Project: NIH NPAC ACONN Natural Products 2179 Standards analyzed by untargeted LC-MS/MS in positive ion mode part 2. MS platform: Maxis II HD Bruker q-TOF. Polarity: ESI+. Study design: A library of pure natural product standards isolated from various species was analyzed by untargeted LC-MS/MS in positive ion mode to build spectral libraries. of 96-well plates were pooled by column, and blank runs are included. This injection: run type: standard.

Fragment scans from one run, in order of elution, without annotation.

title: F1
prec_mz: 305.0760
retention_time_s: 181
msms:
  - [215.071, 10000]
  - [236.067, 8481]
  - [245.072, 7017]
  - [208.029, 5972]
  - [226.041, 4421]
  - [206.065, 4324]
  - [176.077, 4014]
  - [238.042, 3989]
  - [160.078, 3750]
  - [199.059, 3181]
  - [225.032, 3149]
  - [134.061, 3101]
  - [178.045, 2502]
  - [145.027, 2478]
  - [190.011, 2430]
  - [254.070, 2366]
  - [162.093, 2358]
  - [240.053, 2350]

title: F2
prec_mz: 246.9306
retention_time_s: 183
msms:
  - [159.008, 10000]
  - [186.928, 8486]
  - [171.904, 6440]
  - [143.012, 5967]
  - [187.002, 5840]
  - [143.986, 4539]
  - [168.917, 3740]
  - [153.893, 2896]
  - [168.991, 2520]
  - [108.917, 2145]
  - [125.002, 1625]
  - [204.940, 1489]
  - [90.903, 1339]
  - [189.916, 1017]
  - [92.899, 594]
  - [140.993, 515]
  - [172.903, 502]
  - [109.976, 495]

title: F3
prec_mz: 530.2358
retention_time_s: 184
msms:
  - [530.241, 10000]
  - [521.236, 1832]
  - [136.076, 897]
  - [184.205, 856]
  - [107.050, 816]
  - [508.227, 774]
  - [521.737, 728]
  - [515.234, 468]
  - [494.733, 454]
  - [508.731, 421]
  - [499.216, 419]
  - [512.219, 354]
  - [299.063, 293]
  - [328.169, 290]
  - [228.030, 286]
  - [522.224, 272]
  - [72.044, 254]
  - [515.764, 247]

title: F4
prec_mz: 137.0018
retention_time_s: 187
msms:
  - [95.010, 10000]
  - [95.999, 6113]
  - [104.015, 5933]
  - [86.993, 5034]
  - [86.003, 3760]
  - [77.987, 2467]
  - [116.006, 1772]
  - [87.999, 869]
  - [99.006, 825]
  - [87.930, 757]
  - [109.987, 562]
  - [108.996, 507]
  - [96.997, 438]
  - [95.050, 385]
  - [116.997, 381]
  - [125.022, 352]
  - [104.995, 283]
  - [102.954, 282]

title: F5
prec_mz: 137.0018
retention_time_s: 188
msms:
  - [95.009, 10000]
  - [86.992, 7812]
  - [95.999, 7163]
  - [104.014, 3049]
  - [86.003, 2781]
  - [77.989, 1597]
  - [76.998, 1078]
  - [99.007, 828]
  - [125.013, 675]
  - [107.990, 648]
  - [116.006, 646]
  - [88.000, 544]
  - [87.929, 478]
  - [109.990, 466]
  - [97.003, 343]
  - [107.000, 316]
  - [79.005, 306]
  - [78.984, 299]

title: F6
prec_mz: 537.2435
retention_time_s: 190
msms:
  - [537.250, 10000]
  - [528.243, 1133]
  - [528.742, 788]
  - [501.745, 679]
  - [198.221, 671]
  - [515.236, 631]
  - [515.735, 566]
  - [522.240, 531]
  - [107.049, 521]
  - [506.232, 510]
  - [136.078, 508]
  - [524.250, 427]
  - [529.245, 409]
  - [523.743, 396]
  - [299.060, 349]
  - [522.745, 302]
  - [365.193, 278]
  - [281.058, 245]

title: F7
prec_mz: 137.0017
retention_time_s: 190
msms:
  - [95.009, 10000]
  - [86.993, 6748]
  - [95.999, 6357]
  - [104.014, 2888]
  - [86.003, 2383]
  - [77.986, 1964]
  - [116.007, 1414]
  - [95.982, 1061]
  - [97.003, 850]
  - [109.986, 757]
  - [99.006, 482]
  - [125.011, 381]
  - [107.992, 352]
  - [97.999, 333]
  - [86.057, 331]
  - [87.993, 317]
  - [108.014, 285]
  - [100.860, 251]

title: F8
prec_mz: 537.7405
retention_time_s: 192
msms:
  - [537.748, 10000]
  - [136.078, 3235]
  - [381.105, 1612]
  - [343.685, 1600]
  - [107.047, 1569]
  - [248.090, 1364]
  - [228.030, 1328]
  - [520.299, 1324]
  - [529.240, 1266]
  - [513.234, 1257]
  - [515.237, 1253]
  - [295.227, 1195]
  - [189.019, 1151]
  - [456.213, 1133]
  - [437.218, 1129]
  - [528.736, 1080]
  - [199.064, 1053]
  - [307.120, 1048]

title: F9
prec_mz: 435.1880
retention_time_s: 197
msms:
  - [435.193, 10000]
  - [138.093, 1107]
  - [243.148, 938]
  - [120.081, 927]
  - [124.040, 599]
  - [282.104, 304]
  - [307.103, 292]
  - [175.033, 226]
  - [84.081, 223]
  - [334.183, 192]
  - [261.160, 186]
  - [149.081, 182]
  - [166.089, 182]
  - [91.053, 178]
  - [125.061, 167]
  - [176.069, 151]
  - [221.167, 151]
  - [145.033, 132]

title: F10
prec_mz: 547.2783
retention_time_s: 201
msms:
  - [274.143, 10000]
  - [201.055, 5894]
  - [135.045, 5396]
  - [115.055, 1479]
  - [143.047, 1456]
  - [171.041, 1434]
  - [173.059, 964]
  - [172.050, 791]
  - [136.049, 549]
  - [150.053, 545]
  - [516.328, 477]
  - [262.875, 457]
  - [336.172, 421]
  - [226.088, 408]
  - [126.059, 377]
  - [165.054, 365]
  - [349.237, 356]
  - [446.312, 354]

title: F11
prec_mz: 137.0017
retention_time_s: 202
msms:
  - [86.993, 10000]
  - [95.009, 8687]
  - [95.999, 7314]
  - [104.013, 5581]
  - [77.989, 4717]
  - [86.003, 3008]
  - [116.008, 2020]
  - [125.012, 1976]
  - [76.994, 1749]
  - [108.010, 1477]
  - [87.999, 1272]
  - [120.963, 965]
  - [102.952, 926]
  - [87.927, 634]
  - [134.984, 580]
  - [73.956, 482]
  - [86.963, 475]
  - [87.015, 439]

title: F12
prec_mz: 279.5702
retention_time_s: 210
msms:
  - [107.086, 10000]
  - [237.045, 8716]
  - [91.055, 7300]
  - [219.027, 6250]
  - [131.046, 5908]
  - [84.080, 5889]
  - [267.057, 5796]
  - [79.017, 5220]
  - [155.063, 5034]
  - [238.044, 4927]
  - [128.031, 4583]
  - [176.052, 4546]
  - [171.049, 4402]
  - [149.022, 4385]
  - [185.023, 4258]
  - [157.032, 4221]
  - [182.057, 4094]
  - [208.080, 4094]
